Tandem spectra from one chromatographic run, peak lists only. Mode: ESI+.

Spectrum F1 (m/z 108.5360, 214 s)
87.0015 21
88.3212 13
89.5059 28
96.0108 18
97.5127 46
98.0139 26
98.4375 5
98.5115 100
98.6250 12
99.3112 12
99.5312 23

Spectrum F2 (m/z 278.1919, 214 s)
117.0666 22
122.0660 56
149.0261 41
186.9034 39
191.0819 38
196.9772 49
218.1030 42
233.1326 38
234.1505 35
236.9453 35
240.9925 34
243.0336 32
244.0698 62
251.0825 39
262.9244 39
278.1905 100

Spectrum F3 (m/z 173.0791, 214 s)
116.9633 35
130.9630 34
135.9659 32
147.0380 9
155.1054 18
157.1223 38
173.0792 100

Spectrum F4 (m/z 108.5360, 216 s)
89.5040 10
98.5125 100

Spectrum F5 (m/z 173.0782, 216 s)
101.0243 100
129.0488 44
129.0713 41
133.0013 27
149.9401 23
155.1080 21
156.0651 51
157.0950 19
162.1026 40
173.0813 81

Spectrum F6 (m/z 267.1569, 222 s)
110.1305 41
209.1114 40
214.0153 48
221.1880 17
250.0663 40
251.1300 29
251.1930 28
267.1569 100

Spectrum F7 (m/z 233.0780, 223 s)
96.9227 19
97.0656 20
111.0461 25
129.1278 17
155.0684 27
191.9321 18
199.0923 15
210.9580 15
217.1062 24
219.0849 17
222.0994 34
233.0797 100

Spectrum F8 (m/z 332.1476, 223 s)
105.0328 35
110.0991 28
123.1137 16
133.0471 24
149.0594 100
150.0594 28
155.0263 25
205.0235 22
207.2068 17
259.0739 18
283.8589 18
286.9486 23
299.1309 18
307.1190 27
309.1150 30

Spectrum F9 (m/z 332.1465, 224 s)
116.9655 27
116.9999 34
149.0591 100
150.0715 37
185.0788 24
191.1209 34
216.1201 22
248.0771 35
288.1014 21
293.0386 18
301.6874 27
305.9042 10
316.9476 31

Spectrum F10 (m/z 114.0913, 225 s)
78.9651 24
82.9899 6
114.0906 100

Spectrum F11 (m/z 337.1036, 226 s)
87.0479 10
123.1203 38
156.0626 39
192.1029 28
202.1077 35
233.0720 30
234.9331 44
240.8784 28
246.0117 21
266.1579 42
284.9954 29
286.3057 16
291.9983 32
294.2309 37
295.0396 13
311.1104 37
319.2735 23
337.1078 100

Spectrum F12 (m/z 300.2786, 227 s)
96.0889 47
157.1001 46
161.1247 40
171.0877 35
182.1536 22
209.1488 30
222.9002 32
241.1471 52
243.1331 32
258.2523 47
283.1695 31
283.2665 16
300.2816 100

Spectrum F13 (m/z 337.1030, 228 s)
105.0378 39
120.9880 41
190.1299 21
194.9822 31
205.0636 31
205.1291 21
210.9237 33
217.0918 28
234.9304 30
243.1425 55
264.9693 55
279.9141 20
284.1808 18
305.1958 17
319.0290 40
319.2882 38
331.2157 18
337.1043 100

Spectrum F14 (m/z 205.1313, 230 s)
165.9985 14
177.0096 15
178.1195 24
180.0936 17
187.1076 19
205.1305 100

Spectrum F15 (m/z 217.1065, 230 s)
113.9645 53
141.0476 22
142.0172 50
157.0878 16
173.0828 53
174.9710 36
182.8089 44
183.1047 41
185.2008 30
199.1290 41
200.0024 50
217.1060 100

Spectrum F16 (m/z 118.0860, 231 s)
117.0711 36
118.0874 100
118.2960 7
118.5296 29

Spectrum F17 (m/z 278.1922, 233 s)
90.9752 45
117.0731 45
141.1348 7
165.0648 61
217.1004 61
218.1033 43
232.9811 48
233.1278 61
238.8680 57
243.0339 57
261.0970 69
265.1924 47
278.1920 100

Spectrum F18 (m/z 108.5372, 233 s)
96.0109 25
97.5167 22
98.0160 26
98.5122 100
108.5361 33

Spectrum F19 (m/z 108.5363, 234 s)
77.9965 63
87.0064 95
96.0109 66
97.0276 70
98.0140 100
99.9045 15

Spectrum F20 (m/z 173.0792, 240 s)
92.9004 31
109.0961 49
111.0399 37
149.9426 41
158.1234 39
173.0793 100

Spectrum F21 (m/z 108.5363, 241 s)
87.0053 63
89.9655 78
98.0179 72
107.0192 100

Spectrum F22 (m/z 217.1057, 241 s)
125.0937 54
155.0685 41
162.9416 51
179.0013 42
198.9213 27
198.9577 47
201.1481 27
217.1045 100

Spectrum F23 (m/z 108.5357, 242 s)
87.0035 82
90.9475 100
96.0110 65

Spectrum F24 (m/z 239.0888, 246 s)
89.0607 47
105.0356 46
125.0358 13
159.0169 60
161.0287 39
222.9386 33
239.0874 100

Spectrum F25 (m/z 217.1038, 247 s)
118.8977 22
127.9963 34
136.9296 45
143.1065 40
155.0758 26
156.9555 34
173.0826 40
198.1145 16
199.1287 54
200.1258 25
205.1174 14
217.1043 100

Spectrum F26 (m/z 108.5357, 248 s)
90.9467 26
97.5147 35
98.5134 100
99.0119 30
100.3163 35

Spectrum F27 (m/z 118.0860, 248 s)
97.3185 27
98.5117 27
118.0886 100

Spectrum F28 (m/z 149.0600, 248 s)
118.0279 84
130.9641 28
132.0083 60
149.0602 100

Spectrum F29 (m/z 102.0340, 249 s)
79.0182 43
88.0226 76
97.0271 100
100.0437 24

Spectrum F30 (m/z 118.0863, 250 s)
112.9818 25
118.0863 100

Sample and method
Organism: Homo sapiens
Instrument: maXis
Material: skin swab
Clinical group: healthy
Extract: ethanol-water (1:1)
Method: C18 reverse phase, ESI positive, maXis
Project: Metabolites of psoriasis vs healthy skin Pilot study
MassIVE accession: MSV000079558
